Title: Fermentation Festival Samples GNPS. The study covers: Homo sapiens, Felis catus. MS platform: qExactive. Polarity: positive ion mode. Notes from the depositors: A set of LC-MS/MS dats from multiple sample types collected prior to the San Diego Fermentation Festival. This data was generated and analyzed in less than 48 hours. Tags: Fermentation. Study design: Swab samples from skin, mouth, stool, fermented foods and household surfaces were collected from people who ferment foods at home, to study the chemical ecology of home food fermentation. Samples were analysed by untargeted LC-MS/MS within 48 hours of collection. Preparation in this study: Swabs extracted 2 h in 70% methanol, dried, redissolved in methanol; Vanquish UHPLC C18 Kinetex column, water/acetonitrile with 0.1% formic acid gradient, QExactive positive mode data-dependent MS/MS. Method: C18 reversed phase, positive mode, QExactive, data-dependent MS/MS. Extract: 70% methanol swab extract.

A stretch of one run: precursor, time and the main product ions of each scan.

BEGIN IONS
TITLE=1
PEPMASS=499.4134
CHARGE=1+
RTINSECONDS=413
219.1738 61
175.1478 50
163.1479 38
161.1320 37
149.1329 54
149.0960 100
135.1168 37
121.1012 34
109.1014 48
107.0860 32
END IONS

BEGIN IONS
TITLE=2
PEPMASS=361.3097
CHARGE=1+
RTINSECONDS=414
333.2490 40
301.2885 40
189.1637 40
161.1323 100
147.1166 55
135.1168 46
133.1012 56
121.1012 50
109.1015 59
107.0858 52
END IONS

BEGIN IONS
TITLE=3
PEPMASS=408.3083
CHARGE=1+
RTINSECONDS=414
266.1720 28
250.1774 100
206.1509 17
192.1355 17
178.1201 22
164.1044 20
150.0889 20
136.0730 13
122.0577 9
108.0423 14
END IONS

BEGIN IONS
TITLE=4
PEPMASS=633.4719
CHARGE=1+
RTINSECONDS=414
633.4769 100
615.4585 40
353.2291 18
337.2338 4
335.2185 45
331.2148 14
321.2396 18
319.2244 6
313.2042 26
195.0989 8
END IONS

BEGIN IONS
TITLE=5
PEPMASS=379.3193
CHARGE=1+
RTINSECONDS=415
361.3099 58
301.2880 89
221.1535 68
175.1479 62
161.1322 95
157.1013 72
147.1170 57
135.1167 58
133.1011 64
109.1014 100
END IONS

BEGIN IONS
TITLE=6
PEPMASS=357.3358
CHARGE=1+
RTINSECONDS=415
163.1479 68
153.1272 42
149.1324 82
139.1116 46
135.1167 100
125.0962 47
121.1012 89
111.1170 42
109.1014 73
107.0858 52
END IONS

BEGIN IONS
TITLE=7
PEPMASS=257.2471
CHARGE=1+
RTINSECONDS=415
257.2455 33
149.1327 15
135.1166 20
125.0962 18
121.1013 17
117.0912 35
111.0807 16
109.1015 25
107.0859 18
103.0757 100
END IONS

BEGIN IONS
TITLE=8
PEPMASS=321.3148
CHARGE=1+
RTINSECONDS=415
321.3145 100
303.3040 66
163.1479 21
149.1323 32
135.1167 52
123.1168 43
121.1013 50
111.1170 47
109.1014 73
107.0857 21
END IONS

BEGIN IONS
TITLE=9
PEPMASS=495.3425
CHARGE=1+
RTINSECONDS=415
495.3435 66
477.3333 100
442.3387 9
414.3434 6
284.2661 62
283.2627 31
133.1011 2
121.1011 3
109.1012 4
105.0701 2
END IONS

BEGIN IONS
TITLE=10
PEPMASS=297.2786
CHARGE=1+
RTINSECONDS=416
247.2418 57
163.1479 36
149.1324 73
135.1168 100
123.1168 26
121.1013 92
111.1170 39
111.0807 25
109.1014 59
107.0858 50
END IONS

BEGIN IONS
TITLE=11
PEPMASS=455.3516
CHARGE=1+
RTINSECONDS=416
437.3409 100
419.3300 16
395.3320 16
255.2101 10
191.1426 15
183.1015 14
149.1323 20
123.1169 11
121.1012 15
109.1014 15
END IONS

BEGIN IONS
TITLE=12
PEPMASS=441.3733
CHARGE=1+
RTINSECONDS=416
441.3722 100
423.3634 28
423.3228 25
219.1740 18
163.1480 30
149.1323 18
135.1167 19
123.1168 26
121.1012 22
109.1014 31
END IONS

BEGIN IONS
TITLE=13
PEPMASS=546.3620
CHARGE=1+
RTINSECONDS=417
307.1176 7
279.1224 11
269.0652 27
251.0547 100
241.0704 8
223.0599 35
207.0651 22
205.0495 8
179.0703 9
177.0544 9
END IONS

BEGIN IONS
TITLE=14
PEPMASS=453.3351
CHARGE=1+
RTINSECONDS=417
453.3373 100
435.3251 30
357.2417 46
203.1792 78
135.1168 26
133.1011 41
121.1013 84
119.0856 41
109.1014 67
107.0858 52
END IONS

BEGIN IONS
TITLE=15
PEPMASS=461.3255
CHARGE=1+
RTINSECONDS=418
443.3088 67
415.3183 90
401.3044 100
275.2722 58
261.1478 67
257.1530 73
243.1377 79
189.0906 56
135.1169 70
111.1169 58
END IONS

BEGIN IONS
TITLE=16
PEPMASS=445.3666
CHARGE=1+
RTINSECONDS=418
427.3570 100
409.3461 74
391.3365 20
287.2000 72
247.2409 20
191.1065 86
175.1115 35
173.0957 24
109.1014 38
107.0856 23
END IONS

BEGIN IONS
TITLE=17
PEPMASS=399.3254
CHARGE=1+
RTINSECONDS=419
399.3248 100
207.1375 50
203.1787 55
177.1266 45
149.1326 51
147.1165 74
135.1167 97
121.1012 75
109.1014 81
107.0857 42
END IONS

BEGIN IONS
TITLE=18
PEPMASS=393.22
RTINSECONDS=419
347.1873 61
329.1768 100
327.1609 27
311.1654 18
309.1503 28
307.1344 8
157.1010 6
151.0282 9
150.0266 18
149.0232 20
END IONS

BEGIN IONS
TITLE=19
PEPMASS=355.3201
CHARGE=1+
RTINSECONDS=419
319.2990 28
285.0097 28
137.1323 29
135.1169 28
125.1323 17
123.1168 48
121.1012 24
111.1172 67
109.1014 100
107.0859 19
END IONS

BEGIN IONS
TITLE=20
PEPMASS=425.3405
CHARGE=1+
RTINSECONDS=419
425.3407 100
191.1793 44
189.1635 40
161.1323 96
147.1167 49
135.1168 49
133.1013 40
123.1169 38
121.1012 45
109.1014 59
END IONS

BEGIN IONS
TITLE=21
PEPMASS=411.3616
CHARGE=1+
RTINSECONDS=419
411.3623 83
393.3521 83
161.1323 33
159.1168 36
137.1325 100
135.1166 37
123.1169 38
121.1012 34
109.1014 56
107.0857 31
END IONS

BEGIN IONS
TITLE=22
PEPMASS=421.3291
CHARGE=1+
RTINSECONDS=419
385.3105 28
375.3253 50
275.2729 100
245.1528 25
235.1687 36
163.1480 29
135.1167 74
121.1012 32
109.1014 33
107.0858 28
END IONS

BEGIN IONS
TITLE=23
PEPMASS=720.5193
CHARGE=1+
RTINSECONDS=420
477.2986 8
476.3145 7
459.2880 10
458.3040 4
369.3109 8
351.3001 27
333.2893 13
240.1011 4
223.0743 7
115.0868 100
END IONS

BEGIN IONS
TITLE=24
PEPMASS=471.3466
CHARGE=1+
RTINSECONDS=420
471.3459 100
453.3351 33
425.3391 15
217.1953 11
203.1802 11
137.1326 13
123.1169 16
121.1014 15
109.1017 17
107.0858 11
END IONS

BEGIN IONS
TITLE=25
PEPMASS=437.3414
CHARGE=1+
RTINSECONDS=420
437.3458 76
419.3327 16
324.2798 21
311.2728 100
173.1331 12
147.1167 9
133.1010 9
123.1166 11
121.1010 16
109.1013 15
END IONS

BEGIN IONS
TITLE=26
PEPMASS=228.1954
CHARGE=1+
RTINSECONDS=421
211.1690 8
193.1582 28
175.1481 93
151.1481 20
147.1165 19
137.0960 16
133.1012 43
119.0856 22
111.0806 24
109.1014 100
END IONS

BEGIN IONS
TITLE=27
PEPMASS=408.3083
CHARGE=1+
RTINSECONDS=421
408.3067 34
339.2180 37
321.2102 15
250.1773 100
248.9985 15
206.1514 26
178.1193 28
164.1043 29
150.0889 21
136.0733 21
END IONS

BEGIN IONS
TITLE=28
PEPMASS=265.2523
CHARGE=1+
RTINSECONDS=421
265.2521 100
247.2417 65
163.1479 22
149.1324 40
135.1167 58
123.1168 21
121.1013 49
111.1170 27
109.1014 40
107.0857 25
END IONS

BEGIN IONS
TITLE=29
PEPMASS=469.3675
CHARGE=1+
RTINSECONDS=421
409.3461 26
391.3353 30
241.1946 23
213.1635 24
199.1478 18
185.1321 18
149.1324 19
137.1323 100
123.1168 40
109.1013 38
END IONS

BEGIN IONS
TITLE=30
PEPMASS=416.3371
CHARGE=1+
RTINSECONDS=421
239.2365 14
143.0702 64
137.1322 4
125.0598 100
123.1169 8
115.0755 9
113.0599 3
111.1171 2
109.1014 14
END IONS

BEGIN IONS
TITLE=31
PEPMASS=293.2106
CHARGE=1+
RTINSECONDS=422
293.2110 33
275.2000 14
223.1327 20
177.1274 12
163.1115 23
151.1116 100
149.0960 11
145.1008 8
121.1012 8
107.0860 7
END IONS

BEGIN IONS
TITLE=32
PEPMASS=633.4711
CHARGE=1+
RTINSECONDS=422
633.4722 100
615.4588 7
493.3546 2
353.2289 6
337.2359 3
335.2188 36
321.2399 14
319.2256 2
317.2116 2
195.0992 3
END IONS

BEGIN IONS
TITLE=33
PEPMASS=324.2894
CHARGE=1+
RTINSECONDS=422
265.2520 44
247.2417 100
177.1636 40
163.1479 53
149.1324 71
139.1115 44
135.1167 79
121.1013 53
109.1014 42
107.0858 37
END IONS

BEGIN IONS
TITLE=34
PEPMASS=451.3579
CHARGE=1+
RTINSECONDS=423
391.3352 14
203.1793 16
201.1635 80
189.1638 18
187.1479 100
175.1481 10
149.1322 9
147.1167 9
121.1013 9
107.0859 9
END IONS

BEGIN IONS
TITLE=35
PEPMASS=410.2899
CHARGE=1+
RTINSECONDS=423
227.2002 100
149.0596 96
105.0337 10
END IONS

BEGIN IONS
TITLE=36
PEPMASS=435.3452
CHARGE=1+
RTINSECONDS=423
435.3433 100
399.3239 17
259.1689 5
207.0989 14
155.1063 6
143.0706 22
135.1168 11
121.1013 9
109.1015 26
107.0852 6
END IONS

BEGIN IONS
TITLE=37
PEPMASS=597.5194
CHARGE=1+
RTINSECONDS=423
369.3106 9
352.2840 11
351.3001 17
343.2950 4
333.2895 11
305.2948 3
237.2209 5
133.0971 3
116.0708 7
115.0868 100
END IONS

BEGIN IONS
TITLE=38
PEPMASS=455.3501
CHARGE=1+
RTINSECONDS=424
455.3563 100
437.3398 61
395.3296 21
191.1427 12
149.1321 11
135.1165 11
123.1169 12
121.1012 17
119.0856 11
109.1015 20
END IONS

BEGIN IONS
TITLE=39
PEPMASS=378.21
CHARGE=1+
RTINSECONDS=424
355.1925 100
353.1768 14
337.1819 72
335.1662 69
333.1507 11
257.0826 4
255.0675 3
237.0570 3
END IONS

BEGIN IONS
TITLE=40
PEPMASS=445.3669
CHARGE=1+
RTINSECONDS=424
427.3562 67
409.3455 100
269.1899 76
173.0958 40
135.1165 42
123.1169 37
123.0804 37
121.1013 38
109.1014 51
107.0857 50
END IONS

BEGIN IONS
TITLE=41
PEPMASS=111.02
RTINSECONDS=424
103.8600 22
102.9567 100
END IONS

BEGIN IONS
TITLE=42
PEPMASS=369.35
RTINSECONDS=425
369.3510 100
215.1796 25
175.1480 42
161.1323 87
149.1324 31
147.1167 98
135.1168 64
123.1169 28
121.1012 26
109.1015 58
END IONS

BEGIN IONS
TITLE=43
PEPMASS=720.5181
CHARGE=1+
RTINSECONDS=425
477.2985 6
476.3145 5
459.2878 13
458.3038 4
369.3103 4
351.2999 26
333.2893 15
240.1007 4
223.0743 8
115.0867 100
END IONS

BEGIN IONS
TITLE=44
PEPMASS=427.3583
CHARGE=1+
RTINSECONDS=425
427.3623 88
409.3459 100
191.1060 15
149.1325 17
147.1169 15
135.1166 18
133.1010 13
121.1012 17
109.1013 27
107.0854 20
END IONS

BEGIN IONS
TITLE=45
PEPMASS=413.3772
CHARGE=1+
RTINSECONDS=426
413.3782 34
395.3676 100
255.2102 19
213.1635 23
201.1634 19
173.1322 23
161.1322 21
159.1166 44
147.1167 19
109.1014 17
END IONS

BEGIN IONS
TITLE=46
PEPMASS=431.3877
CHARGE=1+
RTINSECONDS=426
413.3776 100
395.3670 54
213.1634 13
201.1636 15
187.1478 14
173.1324 14
159.1167 35
147.1166 14
133.1011 13
109.1014 15
END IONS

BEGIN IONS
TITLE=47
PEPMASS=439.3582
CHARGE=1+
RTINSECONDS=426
439.3590 100
421.3465 43
235.1687 32
173.1323 32
159.1167 27
137.1324 30
123.1169 38
121.1013 41
119.0856 39
109.1014 46
END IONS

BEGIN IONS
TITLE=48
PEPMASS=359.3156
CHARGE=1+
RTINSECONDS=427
341.3048 100
285.2766 12
179.1803 4
179.0112 4
137.1323 18
123.1168 38
121.1016 4
111.1170 27
109.1014 97
END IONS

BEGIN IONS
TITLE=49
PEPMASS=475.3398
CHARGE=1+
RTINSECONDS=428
363.1721 32
349.2700 7
307.1089 35
251.0472 12
195.0990 100
174.1205 7
173.1170 16
155.1063 3
143.1066 4
109.1014 12
END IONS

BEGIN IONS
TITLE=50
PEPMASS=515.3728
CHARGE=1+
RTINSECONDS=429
395.3307 34
203.1790 28
191.1792 100
189.1637 29
187.1480 58
173.1325 23
161.1324 35
147.1167 37
135.1168 20
133.1014 22
END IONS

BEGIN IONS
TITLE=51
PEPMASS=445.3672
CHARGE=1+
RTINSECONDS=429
427.3564 99
409.3454 78
191.1064 52
159.1169 51
147.1167 61
135.1168 56
133.1012 57
121.1014 56
109.1014 100
107.0858 61
END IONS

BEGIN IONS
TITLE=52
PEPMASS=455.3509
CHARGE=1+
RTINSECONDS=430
437.3406 70
395.3303 45
377.3195 32
215.1429 33
191.1793 46
187.1480 75
161.1321 28
137.1324 100
123.1169 39
109.1014 45
END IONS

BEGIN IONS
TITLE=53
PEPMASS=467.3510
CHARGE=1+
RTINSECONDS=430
467.3497 53
407.3301 24
269.2258 62
201.1635 79
189.1635 29
187.1479 100
175.1479 87
173.1323 22
151.1115 38
109.1014 43
END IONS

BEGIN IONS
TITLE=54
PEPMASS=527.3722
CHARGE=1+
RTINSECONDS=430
407.3309 18
269.2258 58
215.1788 17
201.1634 63
189.1635 31
187.1479 100
175.1479 69
151.1115 68
123.1169 24
109.1014 34
END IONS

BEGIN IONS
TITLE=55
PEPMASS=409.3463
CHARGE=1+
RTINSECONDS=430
409.3515 59
217.1945 29
203.1792 46
189.1635 100
161.1323 32
147.1166 28
133.1012 33
121.1013 51
109.1014 60
107.0857 40
END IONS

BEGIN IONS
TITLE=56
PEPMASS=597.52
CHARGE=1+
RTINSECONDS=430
369.3110 10
352.2840 11
351.3003 18
333.2893 11
305.2948 4
237.2212 5
141.0658 3
133.0976 3
116.0708 8
115.0868 100
END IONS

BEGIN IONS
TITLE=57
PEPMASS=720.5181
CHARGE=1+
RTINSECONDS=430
477.2979 5
476.3131 6
459.2882 14
458.3028 4
351.3001 28
333.2896 15
305.2956 4
223.0745 8
141.0656 4
115.0868 100
END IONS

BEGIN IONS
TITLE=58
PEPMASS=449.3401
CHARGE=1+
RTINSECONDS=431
413.3393 8
389.3194 6
215.1788 7
201.1636 20
199.1478 6
187.1480 100
175.1478 13
161.1325 9
145.1010 8
109.1015 6
END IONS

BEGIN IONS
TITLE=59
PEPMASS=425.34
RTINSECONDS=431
425.3384 100
161.1323 42
149.1324 45
147.1167 43
135.1169 60
133.1010 57
123.1169 42
121.1013 68
109.1014 96
107.0858 47
END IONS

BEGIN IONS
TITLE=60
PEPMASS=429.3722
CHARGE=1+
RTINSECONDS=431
429.3764 88
411.3630 96
393.3513 100
173.1323 26
159.1166 45
157.1009 32
147.1167 27
123.1170 25
121.1012 27
109.1014 39
END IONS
